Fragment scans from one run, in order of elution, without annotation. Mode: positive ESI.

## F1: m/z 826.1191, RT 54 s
146.0622[24], 188.0710[334], 189.0753[72], 205.0986[134], 622.0285[999], 623.0348[162]

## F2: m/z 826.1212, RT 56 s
146.0639[52], 188.0712[330], 189.0730[44], 205.0970[112], 622.0281[999], 623.0309[164], 624.0371[22]

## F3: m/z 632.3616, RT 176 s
185.1011[49], 219.0175[34], 239.1532[249], 256.1750[32], 295.1473[27], 298.1842[27], 317.1546[44], 319.1684[44], 335.1924[28], 341.1290[29], 361.1204[28], 365.1904[27], 371.2378[66], 464.2460[25], 470.3078[173], 471.3120[49], 481.2787[28], 512.3205[273], 513.3191[60], 535.3065[33], 578.3278[40], 596.3383[199], 597.3481[112], 614.3548[125], 632.3596[999]

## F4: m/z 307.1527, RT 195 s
91.0540[24], 109.0632[33], 119.0508[48], 123.0452[24], 123.0803[28], 134.0387[22], 145.0280[68], 147.0439[104], 147.0770[25], 153.0922[25], 161.0641[23], 161.1018[30], 164.0495[32], 175.0389[424], 176.0459[21], 177.0545[289], 178.0575[29], 179.0701[27], 191.0369[24], 207.0654[365], 209.0795[21], 236.0696[66], 251.0920[999], 307.1535[45]

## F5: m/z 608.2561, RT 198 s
70.0660[60], 127.0876[50], 155.0817[81], 188.0732[70], 195.0745[89], 205.0622[205], 205.0972[193], 209.0787[80], 223.0706[280], 235.0757[91], 237.1158[57], 241.0827[73], 243.0947[50], 253.0876[125], 256.1438[81], 265.1078[50], 271.0947[117], 289.1024[67], 302.1512[999], 303.1534[178], 323.1447[70], 379.1631[63], 426.1780[56], 437.1755[122], 438.1842[52], 449.1809[67], 506.2064[55], 524.2151[144], 536.2122[114], 554.2289[109], 555.2170[74], 590.2452[62]

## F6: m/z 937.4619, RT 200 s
217.1196[44], 249.1148[45], 294.1799[217], 295.1852[71], 314.1720[999], 315.1800[136], 428.1774[80], 487.2240[40], 525.2340[50], 562.0090[47], 607.3453[442], 608.3487[137], 622.0340[52], 624.2992[298], 625.3025[132], 627.3226[40], 721.3493[57], 937.4651[210]

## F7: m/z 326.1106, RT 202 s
96.0817[74], 97.0657[30], 107.0859[24], 123.0826[58], 124.0818[42], 128.0712[34], 133.0863[26], 137.0926[32], 138.0952[41], 152.1091[27], 156.1013[269], 164.0769[27], 179.1045[24], 181.0158[96], 185.0707[62], 186.0811[27], 187.0282[24], 199.0343[26], 207.0312[184], 220.0946[30], 221.0472[535], 222.0530[78], 223.0455[167], 224.0483[39], 235.0636[203], 237.0614[95], 264.0897[999], 265.0937[205], 266.0869[427], 267.1094[45], 324.1118[198], 326.1077[101]

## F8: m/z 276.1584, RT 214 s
72.0825[139], 91.0575[69], 98.0607[229], 114.1017[167], 118.0407[63], 121.1046[56], 131.1286[329], 133.1004[90], 135.0833[68], 137.0937[86], 143.0477[73], 144.0583[116], 157.0166[146], 157.1077[401], 158.1061[82], 171.0435[320], 178.0768[134], 191.0891[81], 194.0752[64], 201.0457[78], 207.0781[189], 209.0942[92], 218.0719[68], 219.0804[274], 220.0907[65], 221.1166[132], 230.0793[68], 235.0763[483], 237.0907[298], 238.0920[77], 245.0614[69], 247.0752[401], 263.0703[999], 264.0745[184], 265.0862[614], 266.0919[116]

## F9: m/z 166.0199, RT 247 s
79.0572[19], 80.0510[100], 81.0335[26], 84.9612[30], 94.0528[15], 105.0428[18], 106.0289[39], 106.0523[25], 107.0360[24], 108.0451[75], 110.0058[17], 111.0136[33], 111.9982[17], 123.0800[33], 124.9934[21], 133.0396[109], 134.0476[446], 135.0524[49], 137.0166[739], 138.0025[55], 138.0229[140], 139.0098[30], 148.0066[18], 166.0197[999]

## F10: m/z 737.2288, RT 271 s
115.0753[33], 123.0412[46], 137.0568[32], 147.0451[39], 167.0719[25], 175.0408[203], 181.0868[24], 191.0712[26], 193.0824[38], 197.0804[71], 207.0648[999], 208.0686[137], 209.0762[63], 211.0964[30], 225.0804[66], 255.1178[45], 259.0954[39], 263.0929[40], 269.1425[25], 291.1029[25], 294.1339[40], 325.1582[39], 329.1584[39], 345.1508[30], 351.1102[110], 352.1177[36], 359.1287[30], 369.1167[111], 369.1871[31], 379.1797[24], 387.1954[36], 401.1811[33], 407.1716[30], 431.1868[26], 465.2367[26], 469.2447[26]

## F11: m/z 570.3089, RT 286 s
121.0633[115], 123.0413[129], 161.1324[232], 197.0779[120], 209.0780[200], 211.0938[86], 255.2117[323], 256.2154[94], 267.1190[185], 273.2232[139], 295.1512[100], 329.1605[77], 353.1791[413], 354.1855[80], 355.2634[93], 365.2861[102], 383.2959[141], 394.3096[291], 395.3154[90], 412.3220[999], 413.3252[362], 414.3257[84], 430.3326[297], 431.3383[80], 454.3257[152], 463.2495[264], 464.2580[81], 472.3450[204], 473.3372[101], 490.3532[91], 492.2753[177], 510.2906[745], 511.2894[270], 512.2821[77], 552.2960[149], 570.3075[587]

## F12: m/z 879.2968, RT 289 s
137.0567[37], 139.0392[232], 155.0717[47], 179.0372[52], 183.0642[35], 195.0979[34], 197.0807[65], 209.0832[47], 259.0597[37], 283.0640[115], 284.0599[35], 287.0549[71], 287.1390[48], 288.1465[57], 289.1551[999], 290.1577[195], 299.0525[52], 301.0708[279], 301.1534[115], 302.1596[35], 303.0850[41], 421.0915[163], 422.0942[51], 439.1017[156], 440.1012[38], 471.2120[65], 473.2278[51], 475.2551[39], 489.2315[83], 517.2666[39], 549.2599[37], 587.2005[38], 589.2177[202], 590.2234[47], 591.1494[100], 592.1678[59]

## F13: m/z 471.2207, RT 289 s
97.0648[62], 123.0432[136], 123.0791[61], 137.0581[72], 139.0079[60], 157.0164[35], 165.0544[49], 179.0714[44], 180.1032[38], 181.0880[42], 183.0628[62], 185.1323[40], 193.0845[72], 195.0987[70], 197.0783[72], 205.0862[35], 209.0791[218], 209.1205[40], 211.0958[62], 221.1187[55], 223.0955[43], 237.1079[54], 239.1212[41], 251.0907[58], 255.1205[110], 259.1447[45], 265.1068[47], 266.1128[69], 267.1220[96], 281.1364[93], 283.1139[97], 311.1436[66], 323.1494[36], 345.1450[999], 346.1485[252], 471.2243[66]

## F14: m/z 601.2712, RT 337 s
97.0647[27], 111.0812[29], 123.0416[57], 123.0856[25], 137.0573[35], 139.0752[27], 177.1269[24], 179.0678[30], 181.0839[44], 195.0985[41], 197.0770[33], 209.0776[57], 237.1107[31], 239.0910[29], 243.1140[24], 253.1414[22], 255.1182[34], 267.1215[31], 271.1154[33], 271.1424[43], 281.1336[31], 283.1174[25], 284.1204[26], 285.1253[159], 286.1265[39], 293.1370[26], 297.1293[41], 299.1394[999], 300.1432[250], 301.1529[38], 303.1331[75], 313.1606[24], 327.1429[26], 329.1578[31], 341.1546[37], 345.1487[33]

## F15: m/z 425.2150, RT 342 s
119.0850[27], 123.0430[46], 133.1018[21], 141.0912[27], 145.1013[35], 147.1176[48], 159.1158[66], 161.1342[40], 171.1182[24], 173.1355[20], 177.0884[20], 185.1315[25], 199.1485[72], 213.1644[89], 227.1450[31], 227.1803[42], 237.1097[25], 245.1550[59], 247.1694[46], 254.2029[24], 255.2066[25], 259.1696[21], 261.1835[34], 273.1861[22], 277.1405[32], 319.2399[25], 337.2545[49], 355.2634[999], 356.2672[208], 357.2712[26], 371.2598[29], 373.2733[64], 393.2099[47], 411.2206[46]

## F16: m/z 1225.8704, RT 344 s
355.2638[512], 356.2671[142], 373.2746[999], 374.2776[239], 375.2791[31], 391.2846[66], 799.5715[72], 800.5742[38], 817.5814[206], 818.5869[110], 819.5845[21]

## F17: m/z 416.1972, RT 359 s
95.0851[33], 97.0644[30], 123.0416[33], 123.0820[32], 130.0655[999], 131.0691[75], 134.0598[22], 139.0064[30], 152.0711[48], 212.1294[30], 227.1196[229], 228.1238[24], 229.1336[50], 239.1193[50], 240.1259[35], 255.1166[25], 269.1315[25], 271.1418[34], 283.1107[37], 287.1396[483], 288.1413[77], 289.1553[63], 299.1401[433], 300.1429[107], 301.1549[22], 416.1955[24]

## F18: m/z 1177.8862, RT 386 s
339.2678[27], 357.2790[999], 358.2828[228], 359.2854[30], 375.2887[129], 393.2984[25], 785.5971[37]

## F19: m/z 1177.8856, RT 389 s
339.2687[61], 357.2794[999], 358.2826[260], 359.2862[35], 375.2900[166], 376.2934[40], 767.5828[23], 785.5929[114], 786.5950[61]

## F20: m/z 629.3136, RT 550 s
123.0414[633], 123.0801[355], 137.0569[563], 139.0728[218], 163.0715[206], 177.0897[298], 179.0708[202], 179.1034[237], 181.0847[559], 183.0645[311], 193.0830[276], 195.0994[462], 197.0781[622], 209.0799[593], 211.0940[215], 235.1333[220], 237.1104[326], 251.1260[384], 255.1210[572], 265.1049[223], 267.1203[274], 295.1543[337], 309.1352[265], 309.1635[242], 311.1472[352], 313.1607[350], 323.1479[365], 325.1638[283], 327.1445[228], 329.1582[999], 341.1602[342], 367.1701[225], 369.1892[300], 385.1814[288], 387.1986[219], 627.3058[195]

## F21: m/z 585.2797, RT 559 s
97.0652[33], 113.0607[33], 123.0422[139], 123.0814[53], 137.0583[75], 181.0830[97], 183.0613[49], 193.0830[31], 195.1004[62], 197.0797[100], 209.0791[80], 211.0929[49], 223.0946[44], 235.1322[31], 237.1099[34], 251.1237[48], 255.1209[45], 267.1221[35], 271.1491[31], 281.1387[40], 295.1148[47], 295.1520[32], 299.1394[999], 300.1422[177], 301.1482[43], 311.1474[32], 313.1618[29], 323.1461[33], 325.1608[40], 329.1544[109], 337.1630[38], 339.1412[36], 341.1557[76], 558.0176[50], 583.2792[31], 583.3101[30]

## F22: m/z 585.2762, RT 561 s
97.0653[48], 109.0649[54], 123.0417[182], 123.0815[52], 137.0596[88], 138.0640[46], 139.0746[48], 165.0899[48], 179.0689[43], 179.1076[52], 181.0836[97], 183.0638[50], 193.0842[61], 195.1018[60], 197.0784[109], 207.0999[52], 209.0784[100], 223.0931[57], 237.1131[73], 251.1259[56], 255.1220[73], 267.1200[60], 269.1365[48], 279.1226[65], 283.1160[48], 295.1544[60], 299.1400[999], 300.1433[166], 301.1535[50], 311.1440[66], 313.1637[71], 323.1489[54], 325.1636[51], 329.1562[151], 341.1580[104], 558.0117[53]

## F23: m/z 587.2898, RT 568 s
123.0420[160], 123.0815[80], 137.0578[99], 139.0731[63], 179.0694[48], 179.1052[41], 181.0846[95], 183.0629[79], 195.1031[67], 197.0783[93], 209.0786[136], 211.0931[53], 223.0955[39], 237.1079[52], 251.1233[49], 253.1035[44], 255.1215[95], 267.1195[38], 271.1146[43], 281.1354[40], 289.1480[36], 295.1164[43], 295.1514[49], 299.1397[999], 300.1431[150], 301.1554[640], 302.1598[130], 313.1606[67], 325.1612[52], 327.1429[62], 329.1554[184], 341.1566[88], 343.1686[45], 558.0145[58], 585.2927[49], 585.4432[58]

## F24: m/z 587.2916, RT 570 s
97.0646[126], 109.1027[125], 123.0424[514], 123.0814[124], 137.0582[326], 139.0749[137], 179.0691[133], 179.1052[181], 181.0837[395], 183.0644[193], 193.0817[114], 195.0999[216], 197.0799[202], 209.0780[334], 223.0939[156], 237.1089[201], 251.1255[225], 253.1058[142], 255.1204[252], 267.1210[254], 271.1166[227], 283.1138[122], 297.1326[121], 299.1410[999], 300.1425[259], 301.1542[726], 311.1469[169], 313.1645[417], 325.1650[136], 329.1570[468], 337.1653[115], 341.1584[305], 343.1732[163], 558.0154[171], 585.2855[195], 585.4484[255]

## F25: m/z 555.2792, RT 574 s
109.1006[267], 121.0622[313], 123.0424[999], 123.0804[646], 137.0562[204], 137.0972[257], 177.0873[181], 179.0672[265], 181.0834[624], 183.0661[200], 193.0855[299], 195.0999[400], 197.0792[489], 209.0779[444], 211.0955[211], 223.0931[202], 235.1301[228], 237.1079[258], 249.1098[206], 251.1238[340], 253.1034[388], 253.1411[190], 255.1212[435], 265.1067[192], 267.1218[349], 283.1135[211], 295.1159[422], 295.1517[251], 307.1555[258], 309.1323[219], 311.1455[287], 313.1609[192], 329.1579[202], 351.1754[199], 553.2924[219], 555.2736[256]

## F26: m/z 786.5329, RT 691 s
97.0657[52], 113.0600[36], 123.0415[98], 123.0826[88], 124.0873[999], 125.0914[75], 131.0698[38], 137.0569[60], 139.0762[36], 181.0842[49], 195.1000[68], 197.0787[60], 209.0783[54], 223.0958[35], 253.1061[38], 253.1434[38], 255.1198[81], 267.1201[46], 329.1562[41], 385.1880[43], 387.1992[84], 399.1948[44], 425.2200[48], 427.2289[49], 439.2114[54], 495.2672[330], 496.2724[122], 551.3297[432], 552.3345[120], 553.3335[39], 607.3904[508], 608.3954[250], 609.4000[45], 663.4534[338], 664.4566[159], 665.4617[41]

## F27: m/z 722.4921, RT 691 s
95.0854[26], 97.0664[40], 115.0742[25], 123.0425[46], 123.0820[69], 137.0579[37], 151.0748[24], 153.0558[24], 169.0855[31], 179.1068[31], 181.0837[28], 211.0930[27], 221.1170[24], 237.1108[27], 255.1220[39], 267.1219[24], 329.1571[40], 381.1865[27], 387.1992[24], 403.1927[45], 439.2011[98], 440.2063[30], 495.2664[868], 496.2696[267], 497.2731[75], 551.3289[999], 552.3329[362], 553.3378[75], 607.3903[959], 608.3949[400], 609.3983[82], 663.4518[664], 664.4589[296], 665.4581[70], 685.4342[196], 686.4373[51]

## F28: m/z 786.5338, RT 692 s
97.0668[33], 122.0963[31], 123.0432[50], 123.0830[25], 124.0872[999], 125.0611[24], 125.0903[74], 137.0586[28], 177.0898[26], 181.0859[34], 195.0987[26], 197.0814[25], 209.0811[31], 211.0949[21], 237.1106[44], 253.1056[24], 255.1193[41], 267.1208[26], 325.1672[21], 329.1554[24], 387.2018[47], 425.2123[26], 439.2067[68], 440.2037[30], 495.2669[323], 496.2728[94], 497.2657[24], 551.3264[351], 552.3307[140], 553.3350[40], 607.3927[373], 608.3942[171], 609.3990[35], 663.4534[315], 664.4581[136], 665.4558[30]

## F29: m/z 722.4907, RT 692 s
123.0421[20], 123.0800[34], 197.0794[22], 255.1203[29], 387.1993[22], 439.2052[159], 440.2081[56], 495.2665[784], 496.2698[267], 497.2730[52], 551.3287[999], 552.3322[363], 553.3342[55], 607.3903[897], 608.3946[421], 609.3970[76], 663.4537[631], 664.4568[325], 665.4612[69], 685.4377[171], 686.4360[39]

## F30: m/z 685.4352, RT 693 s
97.0656[39], 101.0604[25], 111.0796[16], 121.1015[23], 123.0429[44], 123.0815[56], 124.0856[38], 137.0573[21], 139.0750[17], 153.0912[17], 163.0726[16], 169.0857[19], 179.0665[23], 179.1058[29], 181.0845[39], 183.0616[26], 195.0995[31], 197.0760[30], 209.0794[31], 211.0955[20], 237.1113[44], 253.1048[21], 255.1195[20], 313.1598[22], 323.1409[20], 325.1658[23], 329.1573[53], 341.1542[25], 343.1722[21], 353.1490[17], 365.1900[18], 369.1840[24], 383.2045[21], 385.1891[31], 387.1985[25], 685.4351[999]

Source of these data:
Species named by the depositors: Homo sapiens
Mass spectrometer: maXis
Method: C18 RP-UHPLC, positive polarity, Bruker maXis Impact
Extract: ethanol
Dataset: CIAO C18-LC-MS/MS Positive Polarity
Tags: fecal, plasma, food
Accession: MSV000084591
